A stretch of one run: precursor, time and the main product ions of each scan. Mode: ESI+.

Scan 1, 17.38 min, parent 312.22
[120.08,16]; [148.00,9]; [155.09,11]; [160.01,9]; [161.20,9]; [182.27,7]; [227.56,14]; [230.30,9]; [237.30,8]; [240.42,10]; [242.22,18]; [269.39,15]; [270.53,10]; [276.53,22]; [282.10,20]; [284.10,11]; [285.29,11]; [294.27,100]; [297.13,39]; [298.43,14]; [302.82,33]; [305.24,11].

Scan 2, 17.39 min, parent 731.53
[416.51,8]; [417.41,13]; [433.45,6]; [434.42,14]; [435.50,29]; [452.65,16]; [453.51,31]; [476.50,8]; [494.50,9]; [495.56,10]; [626.58,10]; [627.58,8]; [652.58,20]; [653.54,24]; [669.84,11]; [670.69,65]; [671.61,73]; [672.60,8]; [686.63,36]; [687.64,36]; [712.60,100]; [713.64,62].

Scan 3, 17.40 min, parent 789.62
[493.64,2]; [553.65,8]; [570.62,3]; [571.63,5]; [625.64,2]; [685.59,36]; [703.79,2]; [727.71,5]; [729.70,12]; [744.12,2]; [744.95,18]; [745.63,100]; [770.48,3]; [771.59,5].

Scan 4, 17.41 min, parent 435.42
[187.14,9]; [197.21,9]; [213.16,9]; [225.10,9]; [241.06,17]; [253.08,10]; [257.27,9]; [279.29,9]; [297.40,13]; [309.34,10]; [319.37,13]; [333.43,17]; [337.42,27]; [339.33,10]; [345.48,9]; [361.38,13]; [363.47,26]; [365.40,29]; [379.45,16]; [399.56,12]; [407.56,11]; [417.48,100].

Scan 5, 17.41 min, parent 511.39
[213.33,6]; [259.15,6]; [265.22,5]; [309.13,10]; [311.40,4]; [319.30,4]; [337.32,6]; [345.46,5]; [359.17,5]; [365.41,5]; [377.41,6]; [379.51,14]; [395.44,7]; [397.21,9]; [415.46,19]; [433.34,48]; [451.46,100]; [453.46,4]; [467.56,4]; [475.34,11]; [493.53,67]; [511.34,7].

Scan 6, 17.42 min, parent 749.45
[381.51,12]; [399.40,11]; [417.55,23]; [434.52,24]; [435.55,44]; [451.51,10]; [452.45,24]; [453.52,34]; [470.49,10]; [494.53,11]; [634.51,11]; [652.71,13]; [653.58,29]; [669.87,16]; [670.50,59]; [671.55,73]; [687.80,21]; [688.55,100]; [689.48,77]; [704.58,11]; [730.47,55]; [731.62,48].

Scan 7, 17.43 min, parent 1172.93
[569.60,3]; [685.81,2]; [743.73,3]; [745.70,12]; [787.60,49]; [788.74,46]; [789.64,100]; [790.56,42]; [1128.22,3]; [1136.62,3].

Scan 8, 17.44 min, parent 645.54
[361.49,3]; [379.33,4]; [399.41,7]; [407.51,2]; [417.45,31]; [435.46,50]; [453.54,10]; [477.39,12]; [495.52,23]; [531.57,3]; [567.11,2]; [567.73,4]; [585.56,100]; [626.94,3]; [627.62,10].

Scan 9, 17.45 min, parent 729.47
[377.35,2]; [397.55,3]; [415.50,11]; [433.44,17]; [451.53,17]; [475.45,11]; [493.39,10]; [511.60,2]; [607.56,5]; [615.49,6]; [625.54,10]; [651.62,25]; [667.56,5]; [669.56,67]; [685.61,40]; [711.55,100].

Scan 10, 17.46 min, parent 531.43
[185.24,3]; [229.27,3]; [255.36,5]; [273.42,5]; [289.25,4]; [299.37,4]; [363.39,10]; [381.46,18]; [383.42,4]; [395.47,3]; [399.50,21]; [414.40,3]; [417.38,24]; [435.47,46]; [449.94,4]; [451.38,4]; [453.43,81]; [457.53,2]; [471.51,58]; [495.39,22]; [501.13,6]; [513.46,100].

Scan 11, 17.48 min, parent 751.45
[290.62,5]; [419.47,9]; [436.57,13]; [454.35,11]; [455.50,12]; [619.56,8]; [647.54,16]; [654.58,13]; [655.60,6]; [661.55,7]; [665.48,12]; [673.50,39]; [691.70,48]; [693.66,15]; [703.67,9]; [705.75,7]; [707.02,7]; [707.70,100]; [713.32,6]; [715.52,19]; [719.62,13]; [733.68,93].

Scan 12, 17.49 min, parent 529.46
[177.20,2]; [239.28,4]; [257.29,4]; [279.33,2]; [335.30,2]; [361.48,4]; [377.36,3]; [379.45,8]; [397.40,17]; [405.45,4]; [415.42,8]; [433.43,24]; [451.51,49]; [469.43,26]; [475.42,2]; [482.99,2]; [483.67,2]; [493.59,20]; [511.40,100].

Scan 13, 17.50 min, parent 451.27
[223.28,8]; [225.17,7]; [255.22,8]; [265.46,9]; [269.34,15]; [279.05,12]; [283.48,9]; [285.57,8]; [289.23,7]; [327.53,11]; [335.51,19]; [337.35,7]; [359.39,10]; [361.47,15]; [377.57,14]; [379.33,10]; [381.51,8]; [395.54,7]; [405.45,10]; [415.55,31]; [423.58,11]; [433.54,100].

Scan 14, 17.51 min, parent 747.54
[377.45,6]; [379.30,6]; [397.37,7]; [415.50,16]; [433.55,40]; [451.47,35]; [469.47,11]; [475.51,4]; [493.46,20]; [511.41,16]; [633.51,7]; [651.65,7]; [668.98,7]; [669.58,33]; [685.83,6]; [686.70,27]; [687.58,100]; [702.77,16]; [703.66,18]; [711.77,6]; [728.68,9]; [729.59,39].

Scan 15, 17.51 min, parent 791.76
[555.65,3]; [573.61,4]; [686.87,4]; [687.70,18]; [729.64,10]; [731.65,7]; [745.72,3]; [747.59,100]; [773.54,12].

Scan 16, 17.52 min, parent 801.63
[565.59,2]; [583.55,63]; [697.58,15]; [715.56,5]; [741.64,4]; [757.60,100]; [783.46,2].

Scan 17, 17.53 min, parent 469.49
[237.32,2]; [255.24,3]; [273.33,4]; [335.35,3]; [353.41,3]; [355.29,3]; [361.43,4]; [363.32,3]; [367.48,3]; [377.39,2]; [379.44,8]; [381.41,5]; [393.38,3]; [395.37,2]; [397.41,12]; [399.36,2]; [405.51,2]; [415.48,7]; [423.45,6]; [433.35,33]; [441.55,6]; [451.49,100].

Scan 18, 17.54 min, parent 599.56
[271.26,2]; [307.48,3]; [309.37,3]; [335.24,6]; [353.30,4]; [361.30,3]; [363.39,4]; [377.48,4]; [379.36,3]; [381.42,6]; [395.41,3]; [400.22,4]; [413.39,3]; [431.49,19]; [449.46,100]; [465.51,3]; [466.56,8]; [467.54,30]; [511.52,2]; [513.47,2]; [563.48,2]; [581.54,22].

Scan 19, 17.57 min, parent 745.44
[413.47,4]; [431.52,5]; [449.43,6]; [467.56,4]; [491.54,4]; [509.55,10]; [526.44,8]; [527.62,13]; [613.55,3]; [640.59,4]; [641.55,15]; [659.68,4]; [667.58,13]; [683.59,10]; [684.57,9]; [685.64,49]; [687.66,4]; [700.51,33]; [701.58,100]; [709.53,25]; [726.47,6]; [727.66,45].

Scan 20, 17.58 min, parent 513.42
[171.09,3]; [177.11,3]; [249.38,3]; [257.25,4]; [259.34,3]; [319.54,4]; [335.16,2]; [337.22,5]; [351.62,3]; [363.34,6]; [365.50,3]; [367.61,4]; [381.45,11]; [385.17,3]; [399.49,13]; [417.43,22]; [435.54,100]; [453.50,100]; [454.61,3]; [477.53,11]; [478.57,4]; [495.46,84].

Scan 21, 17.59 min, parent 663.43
[395.35,2]; [403.49,3]; [413.26,4]; [435.48,3]; [453.53,6]; [477.56,3]; [483.60,3]; [491.58,4]; [495.68,2]; [501.39,9]; [511.61,2]; [513.65,8]; [531.52,12]; [585.64,2]; [601.52,3]; [603.51,13]; [604.49,9]; [605.56,5]; [619.43,3]; [633.53,5]; [643.64,4]; [645.59,100].

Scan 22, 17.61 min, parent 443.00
[159.33,3]; [175.29,3]; [229.03,2]; [248.34,11]; [253.30,6]; [265.26,5]; [266.92,8]; [293.34,8]; [307.28,9]; [320.41,6]; [359.46,5]; [367.79,5]; [368.90,100]; [370.02,32]; [383.59,12]; [387.20,5]; [387.90,21]; [398.55,24]; [399.27,4]; [401.42,4]; [425.34,10]; [434.68,12].

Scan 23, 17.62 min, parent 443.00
[185.17,10]; [195.08,10]; [226.90,10]; [246.56,22]; [259.09,7]; [278.20,9]; [293.45,17]; [303.36,12]; [309.56,7]; [317.55,12]; [342.04,10]; [359.29,6]; [362.41,7]; [368.97,100]; [369.93,45]; [386.78,16]; [387.47,6]; [400.36,10]; [404.62,8]; [413.49,10]; [425.41,31]; [439.17,5].

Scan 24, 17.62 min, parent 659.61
[449.43,2]; [509.58,3]; [527.51,5]; [541.48,3]; [542.49,13]; [543.44,32]; [544.50,2]; [587.63,2]; [599.56,9]; [600.62,3]; [601.59,5]; [629.50,4]; [640.83,12]; [641.57,100]; [643.68,4]; [644.58,3]; [659.66,12].

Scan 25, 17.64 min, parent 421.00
[199.19,3]; [253.31,2]; [281.27,3]; [295.76,4]; [311.18,2]; [321.47,5]; [333.25,4]; [337.50,2]; [349.42,3]; [361.29,3]; [363.69,13]; [364.45,3]; [372.16,3]; [378.46,5]; [381.86,5]; [384.83,3]; [390.99,100]; [398.81,2]; [402.44,13]; [403.40,19]; [411.84,10]; [412.58,3].

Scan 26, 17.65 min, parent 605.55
[359.48,6]; [365.45,8]; [367.46,5]; [377.32,25]; [379.64,5]; [395.40,26]; [413.52,19]; [419.39,6]; [437.47,13]; [443.29,23]; [455.58,23]; [473.49,9]; [503.53,6]; [527.49,18]; [532.68,6]; [533.63,22]; [545.58,100]; [563.57,16]; [569.54,4]; [573.49,20]; [576.18,4]; [587.49,78].

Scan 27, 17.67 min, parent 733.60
[655.55,2]; [672.91,4]; [673.57,16]; [675.61,5]; [689.59,11]; [715.54,100].

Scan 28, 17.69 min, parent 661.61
[395.39,2]; [415.42,4]; [433.46,8]; [451.49,14]; [469.54,7]; [493.41,3]; [511.48,5]; [529.44,3]; [583.63,6]; [601.56,17]; [603.59,6]; [643.59,100].

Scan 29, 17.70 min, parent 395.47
[118.92,7]; [147.07,8]; [170.97,7]; [187.30,10]; [223.30,8]; [243.14,6]; [255.39,6]; [265.19,6]; [271.31,6]; [281.35,7]; [291.16,7]; [307.26,7]; [309.38,7]; [311.28,8]; [319.28,8]; [321.41,19]; [325.50,8]; [349.46,15]; [352.30,7]; [359.51,17]; [377.39,100]; [385.76,8].

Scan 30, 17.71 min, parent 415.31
[183.24,18]; [197.14,13]; [211.19,13]; [239.32,22]; [247.37,12]; [251.40,18]; [253.29,12]; [265.43,20]; [269.54,14]; [275.28,42]; [331.41,21]; [341.30,11]; [343.21,11]; [345.45,22]; [355.25,18]; [357.40,29]; [359.30,25]; [372.31,19]; [373.47,38]; [385.28,34]; [387.41,20]; [397.46,100].

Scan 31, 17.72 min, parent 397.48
[173.14,6]; [175.07,8]; [187.22,8]; [191.17,9]; [201.20,7]; [225.29,6]; [243.15,7]; [245.36,6]; [251.28,6]; [253.17,6]; [255.33,9]; [297.41,6]; [309.28,7]; [323.38,23]; [327.24,6]; [341.39,5]; [349.49,6]; [351.49,7]; [353.42,11]; [361.34,39]; [367.29,6]; [379.44,100].

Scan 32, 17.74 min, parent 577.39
[240.29,19]; [295.28,10]; [316.54,25]; [317.14,37]; [319.26,12]; [341.10,15]; [379.52,18]; [383.30,10]; [393.19,55]; [397.39,37]; [413.50,17]; [415.15,14]; [423.29,10]; [458.75,15]; [473.58,34]; [491.53,100]; [505.75,18]; [517.51,48]; [533.46,52]; [549.53,12]; [559.62,84]; [577.66,65].

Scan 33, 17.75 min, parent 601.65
[195.03,3]; [273.40,5]; [293.40,4]; [311.34,3]; [339.41,4]; [349.33,4]; [363.45,4]; [375.36,7]; [379.38,11]; [381.42,5]; [393.49,9]; [397.38,22]; [411.48,6]; [415.45,10]; [433.46,49]; [451.50,100]; [461.48,4]; [469.37,63]; [529.60,4]; [541.45,8]; [565.62,11]; [583.44,50].

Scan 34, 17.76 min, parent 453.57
[171.07,5]; [191.13,7]; [227.34,7]; [238.10,62]; [247.25,10]; [251.29,9]; [254.09,68]; [293.35,6]; [321.34,9]; [323.43,9]; [363.30,14]; [365.38,12]; [367.43,5]; [379.54,14]; [381.44,26]; [383.60,7]; [393.74,9]; [397.54,8]; [411.68,7]; [421.32,5]; [425.57,10]; [435.47,100].

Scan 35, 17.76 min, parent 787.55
[509.63,2]; [551.66,8]; [569.59,46]; [665.67,2]; [683.70,15]; [701.59,4]; [725.67,12]; [727.66,9]; [743.54,100]; [769.60,18].

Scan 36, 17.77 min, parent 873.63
[509.57,7]; [551.62,4]; [569.61,69]; [665.65,4]; [707.66,5]; [725.64,24]; [741.63,3]; [743.71,7]; [751.69,7]; [767.72,7]; [769.64,12]; [785.68,51]; [787.75,5]; [795.69,13]; [811.63,16]; [813.68,6]; [829.64,100]; [837.64,3]; [855.52,31].

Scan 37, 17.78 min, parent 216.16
[142.92,6]; [145.99,2]; [147.96,3]; [160.01,7]; [161.97,5]; [170.20,4]; [170.96,20]; [173.27,14]; [173.98,100]; [187.96,41]; [198.09,44]; [199.03,11]; [201.12,2]; [216.05,6].

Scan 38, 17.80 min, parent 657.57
[475.43,3]; [481.52,3]; [507.63,2]; [525.55,4]; [541.54,2]; [583.57,3]; [599.64,4]; [609.60,21]; [624.58,17]; [627.52,54]; [628.55,3]; [639.60,100]; [640.55,4]; [642.56,39]; [643.61,3].

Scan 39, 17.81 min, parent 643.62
[257.20,4]; [271.23,5]; [331.43,2]; [335.38,3]; [359.41,3]; [377.54,5]; [395.45,3]; [397.40,6]; [415.44,18]; [433.47,37]; [451.40,49]; [475.56,17]; [493.50,23]; [511.55,8]; [529.51,4]; [547.52,3]; [565.48,20]; [571.66,4]; [583.50,100]; [613.60,14]; [625.50,95]; [643.54,5].

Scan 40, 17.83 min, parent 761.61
[683.70,5]; [700.87,4]; [701.69,11]; [717.66,2]; [742.83,80]; [743.63,100].

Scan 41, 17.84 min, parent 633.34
[187.21,8]; [199.28,7]; [201.18,6]; [239.13,10]; [253.29,5]; [267.37,6]; [293.34,8]; [295.35,89]; [311.35,6]; [313.35,100]; [323.50,11]; [333.28,8]; [341.34,6]; [351.47,25]; [365.51,7]; [369.44,11]; [417.40,18]; [435.46,78]; [453.43,57]; [471.43,12]; [475.58,8]; [615.51,22].

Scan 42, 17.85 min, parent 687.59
[451.54,3]; [555.62,2]; [569.46,2]; [609.59,5]; [626.73,17]; [627.61,100]; [643.57,6]; [669.60,13].

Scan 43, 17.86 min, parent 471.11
[183.11,4]; [187.21,4]; [201.22,3]; [257.32,4]; [295.30,21]; [297.45,7]; [313.34,20]; [323.45,5]; [341.43,5]; [351.48,8]; [353.41,3]; [363.36,4]; [365.44,3]; [369.44,4]; [381.50,12]; [383.44,5]; [395.45,4]; [397.10,4]; [399.46,11]; [417.51,5]; [435.51,33]; [453.43,100].

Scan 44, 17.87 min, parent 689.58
[381.37,3]; [399.36,4]; [435.48,6]; [453.44,9]; [471.51,3]; [509.48,7]; [527.66,4]; [539.51,3]; [557.54,12]; [559.48,11]; [571.51,7]; [611.62,11]; [617.50,5]; [627.57,8]; [628.83,21]; [629.62,100]; [631.58,6]; [645.68,11]; [653.63,3]; [657.51,3]; [671.63,38]; [689.71,4].

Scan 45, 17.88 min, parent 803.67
[525.56,3]; [553.57,3]; [567.59,15]; [584.85,5]; [585.61,41]; [624.58,5]; [625.64,12]; [681.63,8]; [684.62,7]; [685.67,21]; [687.61,2]; [699.61,24]; [717.73,3]; [725.69,11]; [731.64,3]; [741.70,22]; [742.85,33]; [743.68,81]; [758.13,4]; [758.90,23]; [759.66,100]; [785.53,77].

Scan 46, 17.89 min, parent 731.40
[399.47,5]; [417.49,18]; [434.42,5]; [435.50,28]; [452.48,4]; [453.45,11]; [476.53,3]; [477.52,7]; [494.58,4]; [495.55,10]; [513.55,13]; [626.59,4]; [627.65,6]; [652.42,8]; [653.58,10]; [669.58,4]; [670.58,27]; [671.57,100]; [686.59,13]; [687.61,22]; [712.62,27]; [713.63,40].

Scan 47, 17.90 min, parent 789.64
[553.66,4]; [570.64,4]; [571.58,6]; [667.69,2]; [684.93,3]; [685.67,8]; [727.61,22]; [729.64,3]; [744.79,16]; [745.65,100]; [770.67,3]; [771.65,22].

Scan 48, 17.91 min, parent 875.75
[493.58,3]; [511.61,3]; [553.63,10]; [569.57,4]; [570.64,6]; [571.74,13]; [667.64,6]; [726.76,3]; [727.72,33]; [745.77,5]; [769.71,3]; [771.68,19]; [786.85,5]; [787.71,71]; [789.70,5]; [813.74,4]; [815.65,9]; [831.58,100]; [856.87,2]; [857.66,15].

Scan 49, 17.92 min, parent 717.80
[571.49,31]; [572.50,5]; [625.63,6]; [657.63,100]; [658.59,19]; [699.58,15].

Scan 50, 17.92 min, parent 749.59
[381.45,13]; [399.46,16]; [416.55,9]; [417.46,23]; [434.50,12]; [435.47,48]; [452.51,11]; [453.52,44]; [471.53,8]; [617.69,11]; [653.57,31]; [670.75,26]; [671.63,80]; [686.62,8]; [687.71,19]; [688.83,77]; [689.63,100]; [691.65,9]; [704.69,22]; [705.67,27]; [730.57,33]; [731.54,78].

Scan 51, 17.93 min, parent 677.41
[283.30,15]; [301.29,12]; [381.46,7]; [431.43,18]; [449.53,13]; [467.54,16]; [485.57,11]; [497.70,16]; [499.52,10]; [515.09,10]; [527.48,27]; [545.41,16]; [563.44,69]; [585.49,14]; [599.63,12]; [617.49,100]; [619.66,16]; [633.67,8]; [645.68,13]; [647.61,8]; [658.71,14]; [659.70,98].

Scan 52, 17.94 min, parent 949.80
[335.23,5]; [347.27,8]; [407.39,15]; [475.60,4]; [497.38,60]; [498.33,7]; [625.59,7]; [731.71,4]; [787.65,100]; [788.67,32]; [863.69,7]; [879.71,17]; [880.79,6]; [887.84,3]; [889.61,4]; [891.76,3]; [905.68,13]; [919.73,6]; [920.83,3]; [921.81,2]; [931.64,12]; [949.71,63].

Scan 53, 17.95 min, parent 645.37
[309.19,2]; [361.53,3]; [379.55,3]; [389.50,2]; [399.62,6]; [417.40,30]; [435.39,53]; [452.51,3]; [453.43,12]; [476.81,3]; [477.52,10]; [493.52,3]; [494.72,5]; [495.46,21]; [528.47,3]; [531.44,3]; [566.89,3]; [567.66,6]; [584.45,12]; [585.59,100]; [626.54,13]; [627.63,11].

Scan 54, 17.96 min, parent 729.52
[397.55,4]; [415.60,12]; [433.44,23]; [451.51,19]; [475.51,12]; [493.52,13]; [510.72,2]; [511.54,8]; [607.51,4]; [615.58,4]; [624.56,2]; [625.60,12]; [643.80,2]; [651.61,25]; [667.60,8]; [669.57,90]; [684.76,12]; [685.65,47]; [711.51,100].

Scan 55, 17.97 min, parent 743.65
[525.62,6]; [611.62,3]; [621.62,3]; [625.60,3]; [639.61,10]; [641.60,2]; [657.63,8]; [665.64,4]; [681.63,25]; [683.58,88]; [685.71,4]; [699.60,37]; [725.51,100].

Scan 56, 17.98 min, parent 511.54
[176.99,10]; [207.14,6]; [259.51,9]; [305.50,6]; [311.35,11]; [315.45,6]; [318.44,6]; [353.06,11]; [361.54,16]; [379.29,15]; [391.45,24]; [397.01,9]; [403.45,16]; [415.51,25]; [433.49,26]; [439.26,6]; [451.44,100]; [453.44,6]; [468.67,8]; [479.87,7]; [481.47,12]; [493.53,67].

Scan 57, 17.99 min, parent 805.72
[569.63,4]; [587.63,5]; [626.63,3]; [627.60,4]; [683.70,5]; [686.60,4]; [687.65,6]; [689.58,8]; [690.57,2]; [701.64,7]; [725.59,2]; [743.67,54]; [744.81,7]; [745.68,14]; [761.60,83]; [769.59,2]; [787.59,100].

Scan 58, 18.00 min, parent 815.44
[397.57,3]; [415.44,9]; [433.49,15]; [451.52,9]; [475.52,7]; [493.47,7]; [505.55,8]; [637.54,3]; [667.56,15]; [693.59,8]; [701.56,5]; [711.66,15]; [727.06,5]; [727.70,10]; [737.51,30]; [753.68,5]; [754.83,6]; [755.57,76]; [770.77,10]; [771.59,50]; [796.82,14]; [797.59,100].

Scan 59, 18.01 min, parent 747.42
[415.57,3]; [433.45,8]; [451.53,6]; [511.50,2]; [528.54,6]; [529.56,3]; [614.65,4]; [628.58,5]; [642.56,8]; [643.63,5]; [654.65,3]; [668.65,7]; [669.62,4]; [684.57,9]; [685.74,17]; [686.67,100]; [687.58,27]; [702.60,40]; [703.61,29]; [710.60,4]; [728.65,25]; [729.58,25].

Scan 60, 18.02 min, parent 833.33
[286.22,7]; [347.25,3]; [509.41,12]; [671.61,36]; [684.58,3]; [728.65,6]; [729.59,4]; [744.59,7]; [745.64,7]; [746.65,5]; [770.63,4]; [771.70,7]; [772.68,13]; [773.64,9]; [775.69,4]; [787.81,15]; [788.78,43]; [789.73,100]; [790.67,29]; [791.64,11]; [814.73,49]; [815.67,25].

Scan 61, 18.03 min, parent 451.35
[237.22,4]; [263.11,4]; [307.37,4]; [309.33,4]; [321.34,5]; [323.34,5]; [325.29,5]; [335.33,10]; [345.51,4]; [349.41,4]; [353.47,4]; [359.42,6]; [361.41,7]; [363.41,6]; [377.46,10]; [379.34,8]; [381.48,7]; [405.39,6]; [415.38,19]; [421.58,5]; [423.56,8]; [433.40,100].

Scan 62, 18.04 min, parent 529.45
[239.17,3]; [293.13,3]; [299.09,3]; [309.40,7]; [317.44,3]; [361.45,5]; [367.34,3]; [379.42,14]; [383.53,3]; [395.39,4]; [397.42,30]; [411.37,4]; [413.59,2]; [415.43,10]; [433.48,23]; [451.36,70]; [469.54,29]; [472.43,6]; [493.34,13]; [501.58,4]; [511.47,100]; [512.65,6].

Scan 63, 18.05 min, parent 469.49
[273.25,3]; [335.27,3]; [337.52,2]; [351.51,2]; [361.36,7]; [363.56,2]; [367.43,4]; [375.45,3]; [377.32,3]; [379.52,15]; [381.45,3]; [393.49,6]; [395.43,3]; [397.39,14]; [411.41,3]; [415.41,7]; [423.40,3]; [433.46,33]; [441.60,2]; [451.44,100].

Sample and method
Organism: Actaea racemosa
MS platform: LTQ XL
Preparation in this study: Plant material and supplements extracted; some extracts fractionated by water-methanol steps; analysed by LC-MS/MS on an LTQ XL.
Material: seed extract
Title: Analysis of botanicals and botanical supplements by LC-MS/MS-based molecular networking: approaches for annotating plant metabolites and authentication
